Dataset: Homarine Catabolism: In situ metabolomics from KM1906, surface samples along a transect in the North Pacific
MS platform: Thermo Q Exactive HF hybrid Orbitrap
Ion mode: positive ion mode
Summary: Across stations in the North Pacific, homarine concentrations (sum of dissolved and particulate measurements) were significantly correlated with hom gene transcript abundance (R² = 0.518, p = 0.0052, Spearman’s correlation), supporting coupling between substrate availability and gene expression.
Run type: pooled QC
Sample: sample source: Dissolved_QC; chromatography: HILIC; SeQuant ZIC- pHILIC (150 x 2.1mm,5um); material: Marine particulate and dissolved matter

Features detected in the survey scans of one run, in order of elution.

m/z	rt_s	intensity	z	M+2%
127.112	105	3.5e4	-	-
223.133	105	2.9e4	-	-
113.097	105	2.8e4	-	-
276.182	105	2.7e4	-	-
202.108	105	2.6e4	-	-
182.081	105	2.5e4	-	-
192.102	105	2.0e4	-	-
179.107	105	4.4e4	-	-
251.128	105	4.2e4	-	-
187.133	105	3.0e4	-	-
467.120	105	2.8e4	-	-
222.149	105	2.4e4	-	-
680.481	105	2.3e4	-	-
107.086	107	1.0e5	-	-
241.228	107	1.0e5	-	-
218.139	107	9.4e4	-	-
237.170	107	8.9e4	-	-
172.146	107	7.1e4	-	-
154.123	107	6.1e4	-	-
288.217	107	6.0e4	-	-
137.096	107	5.8e4	-	-
216.095	107	5.1e4	-	-
105.045	107	4.6e4	-	-
208.128	107	4.2e4	-	-
145.134	107	4.0e4	-	-
136.112	107	3.9e4	-	-
237.196	107	3.9e4	-	-
254.223	107	3.8e4	-	-
177.128	107	3.8e4	-	-
81.071	107	3.6e4	-	-
303.174	107	3.6e4	-	-
174.149	107	2.8e4	-	-
388.212	107	2.7e4	-	-
112.087	107	2.5e4	-	-
169.134	107	2.5e4	-	-
98.061	107	2.4e4	-	-
208.170	107	2.0e4	-	-
160.023	107	1.9e4	-	-
135.096	107	9.2e4	-	-
146.118	107	8.3e4	-	-
131.107	107	8.2e4	-	-
91.030	107	7.5e4	-	-
150.092	107	6.9e4	-	-
119.086	107	5.2e4	-	-
72.045	107	3.9e4	-	-
235.081	107	2.3e4	-	-
227.311	108	3.9e4	-	-
116.053	108	3.4e4	-	-
124.112	108	2.9e4	-	-
195.123	108	2.7e4	-	-
88.096	108	2.4e4	-	-
274.202	109	8.7e4	-	-
222.092	109	8.4e4	-	-
379.332	109	5.1e4	-	-
176.107	109	4.7e4	-	-
232.155	109	4.3e4	-	-
165.102	109	3.7e4	-	-
173.117	109	3.4e4	-	-
155.118	109	3.3e4	-	-
304.176	109	3.2e4	-	-
264.160	109	2.9e4	-	-
213.113	109	2.7e4	-	-
147.081	109	2.6e4	-	-
141.091	110	1.0e5	-	-
196.118	110	9.3e4	-	-
179.064	110	9.2e4	-	-
432.281	110	8.4e4	-	-
122.097	110	6.4e4	-	-
194.139	110	5.3e4	-	-
286.053	110	4.9e4	-	-
204.123	110	4.9e4	-	-
196.096	110	4.7e4	-	-
300.170	110	4.6e4	-	-
179.092	110	4.1e4	-	-
324.217	110	3.6e4	-	-
159.102	110	3.3e4	-	-
135.117	110	3.2e4	-	-
87.056	110	3.0e4	-	-
318.239	110	2.7e4	-	-
226.054	110	2.5e4	-	-
306.228	110	2.5e4	-	-
158.097	110	2.4e4	-	-
139.076	111	8.5e4	-	-
141.114	111	8.4e4	-	-
229.191	111	7.3e4	-	-
166.123	111	4.1e4	-	-
331.215	111	3.9e4	-	-
99.081	111	3.3e4	-	-
158.081	111	3.2e4	-	-
381.348	111	3.0e4	-	-
111.067	111	2.9e4	-	-
138.055	111	2.8e4	-	-
139.112	112	7.9e4	-	-
121.102	112	7.7e4	-	-
93.041	112	5.9e4	-	-
186.149	112	4.9e4	-	-
268.180	112	3.4e4	-	-
288.014	112	3.2e4	-	-
215.176	112	3.2e4	-	-
339.089	112	3.1e4	-	-
